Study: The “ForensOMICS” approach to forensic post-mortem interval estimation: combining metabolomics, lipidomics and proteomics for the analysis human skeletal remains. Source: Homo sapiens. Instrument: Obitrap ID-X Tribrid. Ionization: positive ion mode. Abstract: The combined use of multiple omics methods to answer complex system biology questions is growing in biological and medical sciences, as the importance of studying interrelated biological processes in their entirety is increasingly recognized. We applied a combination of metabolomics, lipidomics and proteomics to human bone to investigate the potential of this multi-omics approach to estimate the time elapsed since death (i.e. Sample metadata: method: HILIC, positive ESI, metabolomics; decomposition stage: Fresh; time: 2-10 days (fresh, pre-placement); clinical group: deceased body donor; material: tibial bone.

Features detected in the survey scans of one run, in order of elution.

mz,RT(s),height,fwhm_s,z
548.726,549,9.4e4,3,-
755.529,549,9.4e4,9,2
562.294,549,9.3e4,3,-
536.279,549,9.2e4,3,-
785.352,549,8.9e4,4,-
314.181,549,8.6e4,2,-
792.560,549,8.1e4,3,-
461.211,549,7.7e4,3,-
228.021,549,7.4e4,5,-
365.067,549,7.2e4,3,-
463.263,549,7.2e4,4,-
481.261,549,7.2e4,5,-
816.637,549,7.0e4,5,-
496.286,549,6.9e4,3,-
376.196,549,6.9e4,3,-
312.116,549,6.8e4,3,-
575.290,549,6.8e4,3,-
413.250,549,6.8e4,3,-
499.970,549,6.7e4,4,-
660.341,549,6.6e4,3,-
948.717,549,6.4e4,8,-
164.920,549,6.4e4,21,-
661.290,549,6.3e4,2,-
557.913,549,6.2e4,5,-
537.675,549,6.2e4,9,-
352.122,549,6.1e4,2,-
394.206,549,5.9e4,4,-
567.359,549,5.9e4,6,-
740.462,549,5.8e4,9,-
182.089,550,3.3e5,5,-
293.157,550,2.6e5,4,1
126.054,550,2.4e5,10,-
380.190,550,2.2e5,5,-
271.175,550,1.8e5,5,-
296.008,550,1.7e5,5,-
336.163,550,1.7e5,5,-
370.208,550,1.5e5,5,-
279.133,550,1.2e5,7,-
350.179,550,1.2e5,6,-
281.158,550,7.9e4,3,-
465.242,550,7.4e4,8,-
342.212,550,6.6e4,6,-
200.139,550,6.4e4,3,-
243.144,551,3.5e5,5,1
266.130,551,6.8e4,5,-
160.107,551,6.1e4,5,-
398.287,551,5.6e4,3,-
426.198,552,2.6e5,5,1
504.253,552,1.8e5,4,-
520.284,552,1.6e5,3,1
335.168,552,1.3e5,5,-
791.557,552,1.1e5,10,-
667.978,552,9.9e4,10,-
398.239,552,9.5e4,6,-
167.154,552,7.8e4,7,-
281.100,552,6.8e4,5,-
313.186,552,6.6e4,5,-
712.397,552,6.5e4,3,-
358.208,552,6.2e4,6,-
381.193,552,6.2e4,2,-
169.169,552,6.0e4,22,-
471.255,552,5.7e4,4,-
391.196,552,5.5e4,6,-
343.197,553,1.5e5,5,-
422.164,553,8.0e4,4,-
182.081,553,1.6e5,5,-
369.213,553,1.3e5,7,-
226.044,553,1.2e5,4,-
188.139,553,7.6e4,4,-
130.086,553,6.0e4,5,-
231.144,555,9.6e4,5,-
400.218,555,5.6e4,6,-
242.149,556,1.7e5,5,1
433.216,556,7.3e4,5,1
264.131,556,7.3e4,5,-
217.154,556,5.7e4,5,-
411.234,557,5.5e4,5,-
362.179,557,1.8e5,5,1
111.091,557,9.0e4,135,-
340.197,558,1.9e5,4,1
187.107,559,3.2e5,4,1
196.105,560,8.0e4,4,-
463.227,560,6.7e4,5,-
245.149,561,1.7e5,6,1
143.081,562,1.1e5,8,-
349.891,562,8.8e4,16,-
497.271,562,8.4e4,6,-
513.229,562,7.9e4,4,1
213.123,562,7.5e4,5,-
139.122,562,7.5e4,29,-
306.893,562,6.7e4,15,-
523.250,562,6.0e4,5,-
129.102,562,9.7e4,8,-
524.292,562,5.7e4,4,-
214.129,564,2.1e5,4,-
243.144,564,1.9e5,5,1
265.126,564,2.6e5,5,1
238.115,564,7.0e4,8,-
442.192,565,1.6e5,4,1
329.181,565,7.5e4,4,-
173.459,565,6.1e4,2,-
126.021,566,2.8e5,2,-
127.086,566,6.0e4,7,-
301.234,566,1.8e5,7,-
172.107,566,1.1e5,5,-
335.218,566,9.7e4,6,-
244.212,567,6.0e4,5,-
148.003,567,2.0e5,3,-
194.089,567,1.9e5,5,-
316.981,567,1.8e5,3,-
174.123,567,1.6e5,4,-
350.179,567,1.1e5,3,-
384.969,567,1.1e5,3,-
228.133,567,1.0e5,5,-
539.244,567,8.3e4,7,1
245.160,567,8.0e4,5,-
400.218,567,6.8e4,6,-
520.943,567,6.2e4,4,-
305.960,568,3.0e5,5,-
237.972,568,1.3e5,5,-
267.142,568,1.2e5,3,-
441.934,568,9.9e4,5,-
242.149,568,8.9e4,3,-
452.956,568,7.2e4,3,-
463.227,568,6.5e4,5,-
366.174,569,1.3e5,5,-
522.263,569,1.2e5,5,-
373.948,569,9.6e4,5,-
509.921,569,9.2e4,5,-
504.253,569,6.7e4,4,-
427.240,569,6.0e4,4,-
542.291,569,6.0e4,4,-
272.160,570,1.1e5,5,1
483.219,570,7.2e4,5,-
478.237,570,5.7e4,5,-
336.163,571,3.2e5,4,1
335.168,571,2.7e5,5,-
430.913,571,2.3e5,13,-
362.925,571,2.2e5,12,-
356.203,571,1.2e5,6,-
313.186,571,1.0e5,5,-
566.887,571,9.5e4,13,-
294.938,571,9.3e4,13,-
371.240,571,8.4e4,3,-
246.144,571,7.5e4,4,-
417.879,571,6.3e4,18,-
505.201,571,6.3e4,4,-
394.208,571,6.1e4,6,-
424.896,571,5.6e4,17,-
314.181,572,1.0e5,5,-
173.462,572,5.9e4,6,-
165.063,573,6.6e4,4,-
205.118,574,2.3e5,5,1
236.148,574,8.5e4,4,-
309.152,574,7.8e4,4,-
498.900,574,1.4e5,13,-
380.190,574,7.2e4,5,-
358.208,574,5.8e4,5,-
227.099,574,5.8e4,4,-
489.242,575,8.5e4,5,-
243.144,578,1.1e5,8,-
189.123,578,6.2e4,5,-
168.074,579,1.5e5,6,-
281.100,579,7.4e4,6,-
286.186,580,8.0e4,5,-
419.200,581,1.3e5,4,-
397.219,581,1.1e5,4,1
733.516,581,8.7e4,8,-
651.308,581,7.6e4,5,1
490.237,581,6.3e4,5,-
421.216,581,5.6e4,4,-
244.212,581,9.5e4,4,-
399.234,581,7.8e4,5,-
186.123,581,6.3e4,4,-
455.260,581,5.9e4,5,-
355.197,582,8.4e4,5,-
330.187,582,7.7e4,4,-
377.179,582,5.8e4,4,-
356.192,582,2.0e5,4,1
378.174,582,1.4e5,4,1
182.089,582,1.3e5,4,-
112.099,583,1.8e5,4,-
130.159,584,3.5e5,60,-
223.191,584,1.7e5,4,1
328.197,584,8.8e4,5,-
259.150,584,1.4e5,5,-
396.223,586,1.6e5,6,1
239.111,586,1.3e5,5,-
366.174,586,8.9e4,9,1
122.081,586,8.8e4,5,-
336.163,586,7.6e4,6,-
407.201,586,1.5e5,5,1
350.179,586,1.0e5,5,1
418.205,586,6.1e4,7,-
126.054,587,3.2e5,27,-
312.014,588,1.4e5,5,-
244.027,588,1.3e5,3,-
173.459,588,1.1e5,3,-
329.091,588,9.3e4,3,-
298.980,588,7.5e4,4,-
380.002,588,6.9e4,3,-
320.962,588,6.2e4,4,-
397.079,588,5.6e4,3,-
154.058,588,3.4e5,3,-
136.048,588,3.2e5,3,-
307.109,588,6.4e4,2,-
490.237,589,3.7e5,3,1
244.128,589,3.0e5,3,1
210.084,589,1.9e5,4,-
188.102,589,1.5e5,5,-
146.980,589,1.1e5,46,-
534.263,589,9.8e4,4,1
114.066,589,8.8e4,5,-
770.548,589,7.5e4,4,-
133.073,589,7.2e4,5,-
464.222,589,6.5e4,4,-
561.273,589,6.4e4,7,-
709.443,589,6.2e4,8,-
322.147,590,3.5e5,3,1
295.137,590,1.3e5,3,-
468.256,590,9.2e4,4,-
483.375,590,6.0e4,4,-
707.358,590,5.7e4,3,-
341.181,590,2.6e5,5,1
300.166,590,1.8e5,4,1
392.190,590,6.9e4,6,-
301.234,590,5.7e4,5,-
145.097,591,2.3e5,18,-
315.165,592,5.9e4,6,-
187.051,592,5.8e4,4,-
126.054,593,3.2e5,8,-
198.087,593,8.8e4,5,-
489.242,593,8.7e4,5,-
467.260,593,8.6e4,5,-
173.462,593,6.6e4,6,-
239.111,593,8.6e4,5,-
299.170,595,1.1e5,6,-
174.459,596,9.1e4,10,-
173.460,597,1.1e5,3,-
579.926,597,7.1e4,4,-
748.033,597,1.5e5,12,-
593.942,597,1.4e5,11,-
366.174,597,9.6e4,6,-
336.163,597,9.4e4,8,-
696.435,597,7.7e4,11,1
601.939,597,7.6e4,16,-
590.289,597,7.5e4,5,-
302.181,597,7.1e4,7,-
168.074,598,3.9e5,4,-
321.152,598,7.4e4,5,-
324.946,598,9.7e4,6,-
130.158,599,3.3e5,4,-
287.218,599,2.2e5,4,-
307.137,599,1.1e5,5,-
398.203,599,1.1e5,6,-
426.246,599,5.6e4,3,-
382.256,599,5.6e4,4,-
393.185,600,2.8e5,4,1
437.211,600,1.8e5,6,1
254.110,600,1.3e5,4,-
703.506,600,3.6e5,4,-
615.453,600,3.2e5,8,2
253.126,600,3.1e5,4,-
725.519,600,2.7e5,5,2
659.479,600,2.7e5,16,2
681.492,600,2.7e5,21,2
637.466,600,2.4e5,26,2
549.414,600,2.3e5,5,2
593.440,600,2.3e5,21,1
324.163,600,2.2e5,4,-
747.532,600,2.1e5,5,1
129.065,600,1.9e5,4,-
475.226,600,1.9e5,3,1
571.427,600,1.8e5,35,2
645.464,600,1.7e5,5,-
601.438,600,1.7e5,5,-
667.477,600,1.6e5,7,-
623.451,600,1.5e5,5,-
769.544,600,1.5e5,5,-
404.190,600,1.4e5,4,-
378.174,600,1.4e5,3,-
527.401,600,1.4e5,5,1
464.222,600,1.4e5,5,1
513.385,600,1.3e5,2,2
429.292,600,1.3e5,4,-
591.285,600,1.3e5,4,1
322.148,600,1.2e5,4,-
231.144,600,1.2e5,4,-
689.490,600,1.2e5,20,2
564.274,600,1.2e5,3,-
340.158,600,1.2e5,3,-
453.245,600,1.1e5,6,1
734.018,600,1.1e5,7,-
505.389,600,1.1e5,4,2
711.503,600,1.1e5,7,2
295.137,600,1.1e5,9,-
579.926,600,1.1e5,5,-
644.312,600,1.1e5,4,-
463.227,600,1.1e5,6,-
532.249,600,1.0e5,5,-
315.176,600,8.7e4,4,-
755.529,600,8.6e4,3,2
469.240,600,8.4e4,5,-
546.263,600,8.3e4,4,-
631.316,600,7.5e4,3,-
356.192,600,7.5e4,5,-
777.541,600,7.3e4,7,2
535.900,600,7.2e4,10,-
563.401,600,7.2e4,5,3
491.373,600,7.2e4,5,2
310.148,600,7.1e4,5,-
665.417,600,6.4e4,7,2
577.742,600,6.3e4,5,-
904.690,600,6.3e4,28,-
558.416,600,5.9e4,4,-
876.659,600,5.7e4,5,-
134.018,600,5.7e4,4,-
189.123,601,1.8e5,5,-
531.252,601,1.6e5,4,-
382.208,601,1.6e5,6,1
173.462,601,1.5e5,3,-
352.158,601,1.3e5,3,-
520.248,601,1.3e5,4,1
281.121,601,1.3e5,6,-
269.121,601,1.1e5,5,-
547.259,601,9.0e4,3,-
239.111,601,7.3e4,6,-
367.989,601,7.0e4,5,-
389.971,601,6.7e4,4,-
575.289,601,6.4e4,4,-
490.237,601,6.2e4,5,-
836.084,601,5.9e4,10,2
577.269,601,5.7e4,3,-
211.116,601,5.5e4,3,-
372.187,601,1.5e5,5,1
506.232,601,7.4e4,4,-
392.190,602,2.2e5,6,-
125.986,602,2.0e5,20,-
520.331,602,1.8e5,47,-
557.411,602,1.1e5,25,-
509.270,602,1.1e5,4,-
527.903,602,1.0e5,10,-
343.208,602,9.1e4,3,-
643.404,602,7.9e4,4,-
370.208,602,7.7e4,4,-
560.278,602,7.6e4,4,-
301.234,602,7.5e4,6,-
814.072,602,7.5e4,13,-
879.609,602,6.4e4,4,-
607.093,602,6.3e4,7,3
948.716,602,6.2e4,5,-
617.300,602,5.9e4,5,-
592.418,602,5.5e4,7,-
435.195,603,1.3e5,4,-
537.675,603,7.0e4,5,-
494.811,603,1.0e5,5,-
139.987,603,7.8e4,5,-
303.883,603,7.1e4,3,-
413.214,603,6.4e4,4,1
301.150,605,1.4e5,4,-
132.065,606,1.5e5,9,-
384.271,607,6.4e4,5,-
255.217,608,1.2e5,5,-
260.171,608,6.9e4,5,-
296.132,609,7.5e4,4,-
432.279,610,2.3e5,55,-
388.254,610,2.0e5,79,-
230.197,610,2.0e5,3,-
476.305,610,1.9e5,79,1
244.128,610,1.7e5,3,-
564.357,610,1.4e5,35,-
608.383,610,9.9e4,33,1
372.259,610,9.6e4,5,1
579.425,610,9.4e4,10,-
328.232,610,9.4e4,6,-
392.190,610,9.2e4,4,-
645.965,610,9.1e4,5,1
792.059,610,8.6e4,6,-
535.399,610,8.5e4,6,-
284.206,610,8.3e4,9,-
652.410,610,8.0e4,26,1
623.952,610,7.9e4,12,-
682.495,610,7.8e4,5,-
173.462,610,7.3e4,5,-
460.311,610,6.4e4,6,-
860.663,610,6.2e4,5,-
773.384,610,6.1e4,5,-
687.430,610,5.9e4,7,-
835.583,610,5.8e4,3,-
189.134,611,4.0e5,5,-
130.159,611,3.9e5,26,-
181.058,611,2.3e5,3,-
770.046,611,1.4e5,6,1
352.158,611,9.6e4,5,-
616.457,611,7.7e4,5,-
577.742,611,6.6e4,3,-
203.040,611,5.8e4,3,-
341.125,613,1.0e5,6,-
173.091,614,1.9e5,5,-
229.117,615,1.1e5,5,-
